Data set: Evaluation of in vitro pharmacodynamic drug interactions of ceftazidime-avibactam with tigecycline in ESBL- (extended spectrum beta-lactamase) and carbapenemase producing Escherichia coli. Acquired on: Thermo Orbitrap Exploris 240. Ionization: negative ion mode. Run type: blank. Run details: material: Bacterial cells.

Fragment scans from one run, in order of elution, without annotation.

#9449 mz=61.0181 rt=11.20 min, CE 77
61.0182 [999]

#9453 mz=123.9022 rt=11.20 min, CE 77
41.2571 [100]
43.5441 [100]
67.2802 [91]
76.8534 [111]
82.2309 [99]
94.0300 [101]
123.9023 [999]

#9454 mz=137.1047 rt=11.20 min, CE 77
58.9861 [178]
76.9703 [199]
99.9260 [649]
137.1048 [999]

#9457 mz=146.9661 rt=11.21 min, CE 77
45.9935 [40]
61.9885 [999]

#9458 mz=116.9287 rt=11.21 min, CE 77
68.0490 [18]
73.0297 [43]
84.0407 [21]
99.9260 [325]
108.0111 [19]
116.9288 [999]

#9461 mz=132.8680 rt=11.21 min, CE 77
115.0033 [51]
126.8852 [53]
132.8681 [999]

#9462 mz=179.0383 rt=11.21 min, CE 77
41.6687 [999]
71.1751 [942]
74.3647 [969]
89.3446 [944]
123.5259 [976]
128.6905 [984]
129.8639 [994]

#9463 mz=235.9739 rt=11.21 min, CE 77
59.0139 [999]
64.2628 [350]
65.1946 [391]
84.3911 [410]
143.6505 [435]
149.6250 [416]
196.3274 [432]

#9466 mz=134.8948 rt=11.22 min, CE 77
99.9259 [107]
103.1196 [9]
134.8949 [999]

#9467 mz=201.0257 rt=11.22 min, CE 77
55.0201 [24]
59.0139 [999]
157.0357 [55]
201.0260 [50]

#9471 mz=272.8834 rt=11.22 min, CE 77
56.5595 [131]
72.3099 [143]
78.5216 [136]
92.1574 [135]
95.9015 [141]
99.9259 [379]
116.9286 [999]
131.4037 [146]

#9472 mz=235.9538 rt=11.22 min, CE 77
57.5353 [583]
59.0141 [999]
67.8371 [512]
110.8214 [604]
173.9933 [493]

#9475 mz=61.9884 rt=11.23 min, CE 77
45.9935 [65]
61.9885 [999]

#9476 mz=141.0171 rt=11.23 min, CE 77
59.0139 [999]

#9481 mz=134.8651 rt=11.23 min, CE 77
55.0193 [38]
58.9745 [42]
99.9260 [517]
134.8661 [999]

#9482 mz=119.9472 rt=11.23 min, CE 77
47.6194 [79]
51.6313 [89]
61.9885 [999]
65.9074 [92]

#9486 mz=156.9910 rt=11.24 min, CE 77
40.5029 [59]
50.8895 [62]
59.0139 [999]
74.4905 [64]
95.9989 [72]
119.2427 [67]
139.3095 [68]
142.6378 [63]
148.2781 [61]

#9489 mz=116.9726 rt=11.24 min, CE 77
61.9425 [47]
73.0296 [108]
99.9260 [999]

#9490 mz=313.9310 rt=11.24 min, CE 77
61.9886 [999]
69.7777 [346]
78.7291 [376]
185.1107 [388]
227.9364 [435]
229.4998 [356]

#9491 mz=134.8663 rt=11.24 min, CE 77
99.9259 [564]
100.9945 [55]
134.8660 [999]

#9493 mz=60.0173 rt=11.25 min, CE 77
60.0173 [999]

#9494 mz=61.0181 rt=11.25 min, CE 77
61.0182 [999]

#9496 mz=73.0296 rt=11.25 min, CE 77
64.7535 [51]
73.0297 [999]

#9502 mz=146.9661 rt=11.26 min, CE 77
45.9935 [32]
61.9885 [999]

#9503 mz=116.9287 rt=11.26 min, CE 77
73.0297 [66]
99.9261 [362]
116.9288 [999]

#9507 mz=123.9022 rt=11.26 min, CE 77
42.4430 [102]
51.9471 [110]
65.3621 [110]
123.9022 [999]

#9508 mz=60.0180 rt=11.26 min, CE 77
60.0173 [999]

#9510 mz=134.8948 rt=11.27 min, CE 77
99.9261 [126]
134.8949 [999]

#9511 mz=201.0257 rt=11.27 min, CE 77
49.4496 [27]
53.2964 [27]
59.0139 [999]
67.1082 [30]
74.6441 [26]
75.5833 [28]
90.6442 [29]
157.0354 [52]
201.0257 [49]

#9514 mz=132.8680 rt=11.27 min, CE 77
42.7510 [38]
78.8095 [42]
95.7669 [45]
115.0036 [54]
120.4520 [39]
132.8681 [999]

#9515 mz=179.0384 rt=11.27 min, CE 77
57.0731 [932]
110.0270 [842]
120.0773 [999]
120.9747 [963]

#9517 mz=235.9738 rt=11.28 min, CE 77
59.0140 [999]
72.2399 [321]
73.5674 [367]
81.7962 [390]
85.7728 [333]
98.3743 [337]
104.6844 [332]

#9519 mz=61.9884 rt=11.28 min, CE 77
45.9935 [66]
61.9885 [999]

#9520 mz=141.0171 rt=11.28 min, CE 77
59.0139 [999]

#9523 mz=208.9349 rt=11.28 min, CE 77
50.5802 [823]
74.8922 [894]
75.6821 [944]
86.1854 [999]
126.4101 [906]
131.7891 [897]

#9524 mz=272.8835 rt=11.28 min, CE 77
50.6459 [157]
71.6890 [130]
93.8637 [127]
95.8079 [126]
99.9262 [349]
116.9289 [999]

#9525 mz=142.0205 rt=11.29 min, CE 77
40.2847 [217]
59.0140 [738]
60.0174 [999]
80.7949 [244]

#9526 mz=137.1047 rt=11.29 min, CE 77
94.9807 [251]
99.9262 [859]
137.1049 [999]

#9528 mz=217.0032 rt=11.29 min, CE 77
59.0139 [999]
74.5774 [21]
140.5753 [21]
174.9929 [289]
214.6656 [22]
217.0031 [116]

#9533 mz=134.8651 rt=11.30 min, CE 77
59.0113 [54]
74.8936 [51]
99.9260 [652]
134.8660 [999]

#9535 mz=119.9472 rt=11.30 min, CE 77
41.3439 [85]
41.6675 [97]
42.7575 [96]
52.0523 [87]
61.9884 [999]
104.2234 [97]

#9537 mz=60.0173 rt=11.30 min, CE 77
60.0173 [999]

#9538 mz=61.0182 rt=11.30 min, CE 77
61.0182 [999]

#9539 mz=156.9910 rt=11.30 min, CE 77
42.9038 [50]
57.4884 [47]
59.0140 [999]
62.7092 [49]
76.5179 [45]
82.4423 [45]
92.5665 [42]
112.9228 [58]
139.2504 [48]

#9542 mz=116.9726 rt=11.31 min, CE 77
73.0296 [98]
99.9260 [999]
111.0688 [50]

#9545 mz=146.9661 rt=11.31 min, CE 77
45.9936 [32]
61.9885 [999]

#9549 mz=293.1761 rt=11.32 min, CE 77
220.1472 [747]
221.1551 [999]
236.1069 [555]
252.1119 [123]

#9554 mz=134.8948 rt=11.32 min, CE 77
81.2754 [11]
99.9259 [103]
134.8949 [999]

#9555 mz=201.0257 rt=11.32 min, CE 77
50.0600 [31]
59.0139 [999]
101.0983 [27]
157.0362 [82]
201.0263 [55]

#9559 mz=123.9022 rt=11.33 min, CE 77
94.0297 [96]
115.4010 [73]
115.6560 [85]
123.9021 [999]

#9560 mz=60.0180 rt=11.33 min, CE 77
60.0173 [999]

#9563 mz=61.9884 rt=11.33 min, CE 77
45.9935 [66]
61.9885 [999]

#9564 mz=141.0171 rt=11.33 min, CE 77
59.0139 [999]

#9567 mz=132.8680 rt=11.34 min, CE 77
62.0152 [46]
117.8746 [46]
132.8681 [999]

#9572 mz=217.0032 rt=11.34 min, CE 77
59.0139 [999]
174.9928 [358]
217.0036 [118]

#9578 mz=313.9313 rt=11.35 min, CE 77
61.9884 [999]
83.6257 [633]
275.9036 [685]

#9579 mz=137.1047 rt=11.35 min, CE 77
99.9261 [604]
121.0032 [144]
137.1045 [999]

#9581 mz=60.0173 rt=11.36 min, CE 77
60.0173 [999]

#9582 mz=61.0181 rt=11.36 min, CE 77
61.0182 [999]

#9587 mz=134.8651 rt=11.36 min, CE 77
83.9619 [47]
99.9259 [526]
134.8661 [999]

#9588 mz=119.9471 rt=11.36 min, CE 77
53.7742 [90]
61.9885 [999]
100.3559 [85]

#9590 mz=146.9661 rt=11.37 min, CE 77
45.9936 [34]
61.9885 [999]

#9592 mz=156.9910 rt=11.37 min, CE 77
42.0138 [55]
59.0140 [999]
90.0679 [66]

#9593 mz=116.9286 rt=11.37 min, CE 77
59.0139 [24]
73.0295 [55]
99.9260 [358]
100.8514 [15]
116.9288 [999]

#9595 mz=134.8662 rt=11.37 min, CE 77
40.4713 [45]
40.7615 [48]
56.2180 [46]
99.9260 [652]
119.5388 [50]
134.8660 [999]

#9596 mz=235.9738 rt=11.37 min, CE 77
59.0140 [999]
60.7159 [301]
88.4033 [321]
215.7124 [309]

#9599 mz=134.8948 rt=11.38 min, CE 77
99.9260 [129]
112.0264 [9]
134.8949 [999]

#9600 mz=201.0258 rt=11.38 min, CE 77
59.0139 [999]
157.0358 [47]
159.0157 [27]
201.0262 [67]

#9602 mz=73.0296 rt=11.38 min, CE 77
73.0296 [999]

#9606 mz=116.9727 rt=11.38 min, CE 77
59.0138 [57]
73.0297 [168]
99.9260 [999]

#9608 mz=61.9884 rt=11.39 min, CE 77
45.9935 [64]
61.9885 [999]

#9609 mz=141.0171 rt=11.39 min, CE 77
59.0139 [999]

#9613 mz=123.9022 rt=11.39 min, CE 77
49.9651 [84]
122.1388 [90]
123.9023 [999]

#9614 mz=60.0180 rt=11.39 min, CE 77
60.0173 [999]

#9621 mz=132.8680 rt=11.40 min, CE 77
51.5020 [62]
80.6743 [54]
97.9316 [73]
102.2527 [58]
132.8682 [999]

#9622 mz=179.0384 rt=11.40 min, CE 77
47.0486 [964]
78.8929 [999]
84.0635 [820]
106.1421 [991]

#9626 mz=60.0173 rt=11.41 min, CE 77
60.0173 [999]

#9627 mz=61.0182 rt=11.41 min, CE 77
61.0182 [999]

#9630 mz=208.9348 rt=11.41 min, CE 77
69.7398 [999]

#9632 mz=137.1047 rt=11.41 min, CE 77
46.9727 [172]
90.0833 [177]
99.9262 [651]
137.1044 [999]

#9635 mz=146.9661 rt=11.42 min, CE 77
45.9935 [29]
61.9885 [999]

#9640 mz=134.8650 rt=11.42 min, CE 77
76.8718 [42]
89.0144 [43]
99.9258 [586]
134.8660 [999]

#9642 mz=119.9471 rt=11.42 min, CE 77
40.3831 [82]
41.8993 [76]
61.9884 [999]
71.8468 [96]

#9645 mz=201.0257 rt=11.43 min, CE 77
59.0139 [999]
60.3909 [26]
76.2880 [30]
157.0362 [59]
161.7884 [28]
201.0240 [33]

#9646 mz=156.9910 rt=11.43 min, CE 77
59.0140 [999]
60.0090 [44]

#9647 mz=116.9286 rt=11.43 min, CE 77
52.0505 [20]
59.0140 [23]
73.0299 [96]
99.9260 [347]
116.9288 [999]

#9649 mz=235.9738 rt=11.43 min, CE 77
52.3587 [410]
59.0142 [999]

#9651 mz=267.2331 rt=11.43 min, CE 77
65.8752 [520]
78.3540 [510]
84.5717 [480]
95.0326 [499]
104.3984 [421]
148.3340 [525]
187.3206 [517]
189.0164 [537]
267.2350 [999]

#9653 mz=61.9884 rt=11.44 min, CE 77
45.9935 [78]
61.9884 [999]

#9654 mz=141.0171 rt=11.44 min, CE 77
59.0139 [999]

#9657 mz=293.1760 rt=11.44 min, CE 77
170.1739 [107]
220.1470 [647]
221.1548 [999]
236.1059 [483]

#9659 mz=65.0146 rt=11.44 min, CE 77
46.4308 [59]
65.0147 [999]

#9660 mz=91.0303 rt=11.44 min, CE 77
42.5688 [316]
78.3821 [342]
91.0307 [999]

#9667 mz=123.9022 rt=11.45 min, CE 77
40.1877 [106]
46.6592 [111]
50.4077 [106]
81.4354 [96]
94.0306 [106]
123.9024 [999]

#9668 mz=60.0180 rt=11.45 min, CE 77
60.0173 [999]

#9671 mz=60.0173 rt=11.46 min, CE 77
60.0173 [999]

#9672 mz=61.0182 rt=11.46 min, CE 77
61.0182 [999]

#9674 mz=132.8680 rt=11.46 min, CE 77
52.0398 [59]
117.9161 [43]
132.8681 [999]

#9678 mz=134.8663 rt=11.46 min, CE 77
47.0061 [45]
53.0451 [48]
58.0508 [67]
99.9261 [703]
134.8662 [999]

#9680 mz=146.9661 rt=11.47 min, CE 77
45.9936 [37]
61.9885 [999]

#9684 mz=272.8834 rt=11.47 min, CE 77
90.0347 [141]
94.9249 [145]
99.9262 [372]
116.9284 [999]

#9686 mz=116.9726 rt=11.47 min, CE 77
40.9731 [48]
59.0139 [61]
73.0297 [224]
99.9259 [999]

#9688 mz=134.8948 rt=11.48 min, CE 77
99.9260 [113]
134.8949 [999]

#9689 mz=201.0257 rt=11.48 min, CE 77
59.0139 [999]
91.9271 [27]
157.0364 [65]
201.0263 [45]

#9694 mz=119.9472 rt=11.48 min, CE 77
42.6628 [85]
48.8290 [91]
50.7739 [82]
56.0083 [83]
61.9884 [999]
67.5491 [78]
72.7280 [86]
73.1876 [89]
96.3325 [73]

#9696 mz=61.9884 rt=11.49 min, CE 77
45.9935 [68]
61.9884 [999]

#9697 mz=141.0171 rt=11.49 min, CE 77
59.0139 [999]

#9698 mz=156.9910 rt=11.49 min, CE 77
43.5362 [55]
54.2621 [50]
59.0140 [999]
59.4044 [51]
60.1194 [61]
66.0788 [49]
122.3481 [54]
127.5122 [60]

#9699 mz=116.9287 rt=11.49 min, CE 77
41.0513 [18]
42.9510 [16]
73.0295 [92]
94.0912 [17]
99.9260 [382]
116.9287 [999]

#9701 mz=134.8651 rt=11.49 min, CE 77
63.0177 [58]
99.9259 [652]
121.9333 [53]
134.8661 [999]

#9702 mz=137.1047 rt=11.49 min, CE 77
99.9261 [710]
129.9991 [173]
133.8452 [158]
137.1041 [999]

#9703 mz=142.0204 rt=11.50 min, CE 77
56.2958 [301]
59.0140 [999]
60.0174 [832]
63.9313 [228]
120.3466 [265]

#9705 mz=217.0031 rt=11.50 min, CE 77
53.8230 [23]
59.0139 [999]
76.1483 [21]
163.2315 [22]
174.9928 [369]
217.0032 [120]

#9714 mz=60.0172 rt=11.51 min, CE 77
60.0173 [999]

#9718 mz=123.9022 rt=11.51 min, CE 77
41.7151 [90]
42.0171 [83]
60.3568 [99]
72.6775 [89]
91.8650 [89]
123.9022 [999]

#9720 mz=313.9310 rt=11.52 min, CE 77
51.9133 [469]
61.9886 [999]
126.8532 [417]
183.9879 [418]
189.0147 [464]

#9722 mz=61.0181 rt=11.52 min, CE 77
61.0182 [999]

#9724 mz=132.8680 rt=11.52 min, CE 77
75.0926 [62]
97.9319 [67]
115.0051 [56]
132.8682 [999]
